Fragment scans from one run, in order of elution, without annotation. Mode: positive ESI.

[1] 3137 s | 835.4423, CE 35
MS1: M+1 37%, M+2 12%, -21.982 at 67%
511.354 <4> | 347.156 <100>

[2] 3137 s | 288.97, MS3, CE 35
271.130 <96> | 225.265 <48> | 223.066 <100> | 199.126 <46> | 149.209 <36> | 142.990 <16> | 96.782 <16>

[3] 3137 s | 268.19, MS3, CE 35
252.238 <9> | 212.141 <100>

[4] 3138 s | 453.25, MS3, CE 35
435.462 <39> | 425.423 <8> | 417.454 <15> | 409.538 <9> | 407.364 <100> | 389.459 <29> | 373.374 <5> | 347.274 <5> | 333.456 <7> | 319.208 <5> | 229.115 <5> | 227.474 <8> | 214.972 <17> | 201.208 <33> | 199.111 <5> | 189.179 <13> | 173.036 <7> | 161.022 <7>

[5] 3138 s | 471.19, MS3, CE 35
453.933 <6> | 453.258 <100> | 439.032 <5> | 428.286 <5> | 425.313 <18> | 417.375 <9> | 413.266 <19> | 407.222 <30> | 397.115 <7> | 320.153 <14> | 189.087 <5>

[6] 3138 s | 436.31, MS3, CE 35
418.309 <35> | 408.371 <8> | 394.154 <19> | 392.271 <100> | 390.156 <20> | 376.339 <14> | 374.313 <8> | 364.088 <6> | 350.074 <13> | 336.261 <4> | 324.081 <6> | 306.364 <6> | 300.292 <12> | 282.116 <13> | 240.143 <8> | 226.103 <12> | 212.053 <32> | 198.162 <5> | 172.147 <4>

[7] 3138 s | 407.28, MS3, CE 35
390.331 <39> | 389.458 <100> | 379.322 <10> | 361.441 <10> | 349.414 <24> | 327.296 <19> | 311.411 <53> | 299.111 <19> | 294.344 <9> | 267.327 <16> | 258.484 <11> | 255.333 <30> | 254.147 <29> | 253.294 <26> | 249.127 <25> | 239.457 <20> | 237.343 <9> | 215.298 <42> | 213.205 <48> | 212.279 <26> | 211.069 <17> | 186.855 <14> | 185.146 <7> | 175.292 <14> | 158.965 <20> | 148.882 <16> | 134.989 <14> | 120.795 <19>

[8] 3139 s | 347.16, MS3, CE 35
329.279 <100> | 258.999 <84> | 202.973 <57> | 185.043 <33>

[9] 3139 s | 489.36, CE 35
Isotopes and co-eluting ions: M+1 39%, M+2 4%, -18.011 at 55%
471.191 <100> | 453.332 <96> | 441.191 <5> | 425.259 <11> | 413.255 <16> | 407.151 <7> | 207.129 <8> | 189.094 <5>

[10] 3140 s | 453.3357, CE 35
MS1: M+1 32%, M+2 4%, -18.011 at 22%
436.276 <100> | 435.327 <47> | 423.331 <5> | 418.385 <6> | 417.458 <5> | 409.364 <6> | 407.377 <54> | 395.476 <6> | 392.458 <6> | 389.362 <8> | 300.253 <13> | 245.169 <5>

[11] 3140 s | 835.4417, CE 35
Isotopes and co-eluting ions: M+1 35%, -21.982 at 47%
817.602 <9> | 641.439 <5> | 348.409 <7> | 347.135 <100>

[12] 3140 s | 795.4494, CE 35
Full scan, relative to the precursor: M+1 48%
786.281 <46> | 777.591 <95> | 752.309 <70> | 733.614 <100> | 684.329 <38> | 625.104 <29> | 623.980 <64> | 600.602 <29> | 373.227 <59> | 315.058 <74>

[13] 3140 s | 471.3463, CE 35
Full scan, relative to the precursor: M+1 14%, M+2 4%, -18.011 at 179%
453.365 <100> | 452.726 <9> | 441.242 <8> | 435.382 <8> | 427.029 <5> | 425.305 <48> | 413.283 <61> | 411.420 <6> | 407.324 <15> | 395.191 <11> | 389.446 <11> | 367.255 <6> | 309.152 <5> | 218.906 <4>

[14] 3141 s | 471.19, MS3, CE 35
453.104 <18> | 441.415 <30> | 413.621 <45> | 407.593 <100> | 389.609 <74> | 353.369 <12>

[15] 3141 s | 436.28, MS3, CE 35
418.277 <58> | 408.320 <5> | 407.486 <5> | 400.133 <4> | 394.259 <33> | 392.281 <100> | 390.387 <21> | 378.308 <8> | 376.364 <13> | 374.291 <4> | 359.238 <5> | 350.422 <10> | 332.514 <6> | 314.295 <5> | 308.380 <11> | 304.334 <5> | 300.293 <29> | 299.583 <18> | 298.211 <9> | 290.332 <5> | 286.995 <7> | 284.158 <6> | 282.054 <11> | 252.311 <7> | 240.066 <14> | 238.141 <11> | 226.173 <15> | 212.135 <28> | 197.824 <6> | 196.271 <11>

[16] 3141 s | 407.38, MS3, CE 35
389.676 <31> | 372.520 <55> | 365.461 <29> | 351.290 <39> | 349.618 <72> | 348.178 <40> | 335.035 <100> | 313.508 <13> | 295.061 <41> | 233.107 <64> | 213.525 <66> | 211.211 <11> | 197.230 <37> | 190.849 <51> | 171.080 <17>

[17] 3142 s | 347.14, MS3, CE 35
329.270 <100> | 259.143 <48> | 245.191 <13> | 203.075 <48>

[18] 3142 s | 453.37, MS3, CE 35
435.381 <93> | 426.117 <7> | 425.474 <39> | 417.213 <27> | 409.935 <39> | 407.433 <100> | 395.167 <37> | 389.454 <7> | 365.040 <15> | 359.509 <8> | 357.106 <7> | 309.152 <10> | 249.046 <14> | 238.255 <13> | 235.270 <10> | 201.345 <6> | 171.405 <5> | 158.880 <13>

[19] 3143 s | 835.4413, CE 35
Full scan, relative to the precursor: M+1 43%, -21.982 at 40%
817.309 <7> | 814.654 <6> | 441.210 <7> | 348.231 <8> | 347.171 <100>

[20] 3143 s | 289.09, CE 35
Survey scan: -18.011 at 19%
280.217 <35> | 272.033 <8> | 271.163 <100> | 253.039 <34> | 243.130 <11> | 241.240 <7> | 235.034 <18> | 229.245 <14> | 211.173 <7> | 208.205 <4> | 200.107 <12> | 199.065 <4> | 188.954 <4> | 181.145 <4> | 127.085 <92> | 109.031 <8>

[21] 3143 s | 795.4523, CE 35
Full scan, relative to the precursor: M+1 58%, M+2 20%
778.014 <64> | 776.616 <85> | 768.127 <100> | 758.843 <8> | 676.260 <38> | 650.579 <29> | 518.401 <21> | 469.305 <10>

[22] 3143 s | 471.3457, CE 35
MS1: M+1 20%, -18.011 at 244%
462.116 <5> | 454.388 <5> | 453.444 <100> | 452.843 <17> | 443.086 <4> | 441.283 <10> | 435.378 <13> | 425.320 <19> | 424.657 <6> | 413.244 <51> | 411.376 <6> | 407.334 <15> | 381.056 <4> | 349.385 <5> | 309.074 <8>

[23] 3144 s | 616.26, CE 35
598.505 <11> | 597.238 <6> | 554.063 <5> | 493.364 <4> | 480.323 <6> | 470.554 <27> | 469.896 <19> | 454.316 <100> | 452.255 <29> | 438.323 <4> | 435.954 <5>

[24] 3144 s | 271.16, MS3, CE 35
253.038 <100> | 235.241 <18> | 225.477 <19> | 217.102 <7> | 215.174 <16> | 211.281 <16> | 208.936 <6> | 207.302 <32> | 204.965 <19> | 192.990 <37> | 181.071 <11> | 163.004 <10> | 153.103 <22>

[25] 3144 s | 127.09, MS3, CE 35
108.912 <100>

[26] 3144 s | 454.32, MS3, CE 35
437.589 <12> | 436.908 <19> | 334.433 <10> | 308.114 <47> | 292.528 <41> | 275.165 <22> | 237.064 <40> | 220.134 <83> | 204.143 <100>

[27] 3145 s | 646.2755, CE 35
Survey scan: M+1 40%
484.386 <100> | 466.457 <22> | 452.383 <4>

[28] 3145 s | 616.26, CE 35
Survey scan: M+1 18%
606.859 <10> | 597.181 <6> | 595.918 <31> | 571.968 <6> | 480.477 <10> | 470.171 <23> | 454.283 <100> | 452.542 <30> | 436.510 <14> | 405.768 <8> | 382.464 <4>

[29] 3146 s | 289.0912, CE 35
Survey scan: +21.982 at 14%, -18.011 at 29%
280.204 <14> | 272.328 <5> | 271.028 <100> | 261.195 <7> | 253.193 <29> | 244.962 <9> | 240.267 <5> | 228.966 <4> | 227.090 <7> | 222.993 <16> | 213.164 <4> | 211.189 <7> | 207.037 <7> | 190.868 <4> | 172.167 <4> | 168.999 <4> | 144.909 <10> | 126.998 <46>

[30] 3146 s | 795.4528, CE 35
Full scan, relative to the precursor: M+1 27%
777.150 <100> | 774.669 <38> | 756.668 <30> | 751.365 <34> | 744.324 <35> | 711.334 <22> | 707.541 <12> | 695.898 <90> | 691.481 <64> | 686.627 <25> | 657.642 <13> | 624.391 <25> | 599.157 <14> | 597.509 <9> | 554.146 <14> | 451.231 <24> | 343.243 <7> | 246.293 <16>

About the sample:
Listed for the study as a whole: food metagenome, blank sample
Mass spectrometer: LTQ-FT (Thermo Fisher Scientific)
Run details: organism: food metagenome; food: Honey
Title: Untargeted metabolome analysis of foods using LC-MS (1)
